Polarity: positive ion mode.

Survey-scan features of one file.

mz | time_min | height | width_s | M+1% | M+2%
130.006 | 6.11 | 8.1e0 | 6 | - | -
110.016 | 6.11 | 1.6e1 | 5 | - | -
171.994 | 6.11 | 1.6e1 | 5 | - | -
690.211 | 6.13 | 2.6e1 | 6 | - | -
149.955 | 6.14 | 1.1e1 | 2 | - | -
159.968 | 6.16 | 1.2e1 | 4 | - | -
111.985 | 6.16 | 2.3e1 | 7 | - | -
145.931 | 6.16 | 1.5e1 | 5 | - | -
110.015 | 6.17 | 2.4e1 | 5 | - | -
117.963 | 6.17 | 1.0e1 | 4 | - | -
102.013 | 6.18 | 9.3e0 | 5 | - | -
112.016 | 6.20 | 3.0e1 | 25 | - | -
142.961 | 6.20 | 8.2e0 | 5 | - | -
154.995 | 6.21 | 2.2e1 | 6 | - | -
241.890 | 6.22 | 1.4e1 | 6 | - | -
557.172 | 6.22 | 5.1e1 | 4 | - | -
796.269 | 6.23 | 9.1e0 | 5 | - | -
659.195 | 6.23 | 8.1e0 | 5 | - | -
117.936 | 6.24 | 1.4e1 | 3 | - | -
171.990 | 6.24 | 1.3e1 | 5 | - | -
114.967 | 6.24 | 1.1e1 | 4 | - | -
982.843 | 6.24 | 8.1e0 | 3 | - | -
130.011 | 6.24 | 7.1e0 | 7 | - | -
145.935 | 6.26 | 2.0e1 | 4 | - | -
110.018 | 6.27 | 1.6e1 | 3 | - | -
111.521 | 6.27 | 1.1e1 | 3 | - | -
137.990 | 6.27 | 7.1e0 | 4 | - | -
689.202 | 6.29 | 3.9e1 | 5 | - | -
169.980 | 6.29 | 1.6e1 | 2 | - | -
399.202 | 6.29 | 7.1e0 | 3 | - | -
430.131 | 6.30 | 3.2e1 | 2 | - | -
112.965 | 6.30 | 1.5e1 | 6 | - | -
481.323 | 6.31 | 3.0e1 | 3 | - | -
715.289 | 6.31 | 9.1e0 | 4 | - | -
156.970 | 6.31 | 8.1e0 | 4 | - | -
115.968 | 6.32 | 1.7e1 | 8 | - | -
111.982 | 6.32 | 1.7e1 | 4 | - | -
669.179 | 6.33 | 1.5e1 | 3 | - | -
113.015 | 6.33 | 8.0e0 | 7 | - | -
179.138 | 6.34 | 1.4e1 | 2 | - | -
158.006 | 6.36 | 1.9e1 | 6 | - | -
241.889 | 6.36 | 1.4e1 | 9 | - | -
111.986 | 6.37 | 1.6e1 | 4 | - | -
100.509 | 6.38 | 2.6e1 | 7 | - | -
171.994 | 6.38 | 1.2e1 | 6 | - | -
556.157 | 6.38 | 2.9e1 | 4 | - | -
102.092 | 6.38 | 2.7e1 | 15 | - | -
177.060 | 6.38 | 1.9e1 | 3 | - | -
182.980 | 6.38 | 1.9e1 | 9 | - | -
145.931 | 6.38 | 9.1e0 | 4 | - | -
801.230 | 6.40 | 4.3e1 | 4 | 48 | -
873.178 | 6.41 | 5.0e1 | 5 | - | -
778.249 | 6.41 | 2.4e1 | 3 | - | -
281.226 | 6.41 | 1.3e1 | 5 | - | -
272.105 | 6.41 | 9.1e0 | 4 | - | -
149.956 | 6.41 | 7.1e0 | 3 | - | -
158.001 | 6.43 | 1.7e1 | 3 | - | -
186.957 | 6.46 | 4.6e1 | 15 | - | -
114.969 | 6.46 | 1.8e1 | 11 | - | -
171.997 | 6.47 | 1.7e1 | 3 | - | -
137.988 | 6.47 | 1.1e1 | 4 | - | -
269.136 | 6.47 | 7.7e0 | 4 | - | -
111.518 | 6.49 | 1.1e1 | 9 | - | -
419.100 | 6.49 | 2.8e1 | 5 | - | -
130.007 | 6.50 | 1.0e1 | 5 | - | -
147.969 | 6.50 | 9.1e0 | 5 | - | -
115.964 | 6.51 | 1.7e1 | 12 | - | -
125.974 | 6.51 | 8.1e0 | 4 | - | -
143.957 | 6.52 | 1.2e1 | 3 | - | -
112.516 | 6.52 | 8.1e0 | 4 | - | -
114.974 | 6.53 | 9.1e0 | 3 | - | -
182.981 | 6.55 | 2.0e1 | 4 | - | -
100.506 | 6.55 | 1.5e1 | 5 | - | -
236.939 | 6.55 | 9.1e0 | 5 | - | -
112.960 | 6.56 | 1.4e1 | 11 | - | -
111.523 | 6.57 | 1.1e1 | 7 | - | -
111.519 | 6.60 | 9.1e0 | 8 | - | -
139.986 | 6.61 | 1.4e1 | 6 | - | -
186.958 | 6.62 | 4.9e1 | 12 | - | -
102.089 | 6.62 | 2.2e1 | 3 | - | -
117.969 | 6.62 | 7.1e0 | 4 | - | -
153.980 | 6.63 | 7.1e0 | 4 | - | -
182.986 | 6.65 | 2.2e1 | 10 | - | -
112.956 | 6.67 | 1.5e1 | 7 | - | -
303.887 | 6.69 | 1.1e1 | 6 | - | -
154.996 | 6.71 | 3.1e1 | 20 | - | -
117.936 | 6.71 | 9.3e0 | 7 | - | -
171.997 | 6.72 | 1.2e1 | 10 | - | -
137.987 | 6.73 | 1.1e1 | 3 | - | -
100.011 | 6.73 | 7.1e0 | 8 | - | -
158.011 | 6.77 | 1.5e1 | 4 | - | -
186.962 | 6.77 | 4.2e1 | 4 | - | -
149.955 | 6.79 | 9.1e0 | 10 | - | -
112.017 | 6.80 | 3.4e1 | 20 | - | -
185.989 | 6.82 | 1.1e1 | 4 | - | -
159.967 | 6.84 | 1.9e1 | 8 | - | -
138.977 | 6.84 | 7.3e0 | 3 | - | -
110.019 | 6.85 | 3.2e1 | 33 | - | -
169.977 | 6.86 | 2.0e1 | 3 | - | -
142.958 | 6.86 | 8.3e0 | 6 | - | -
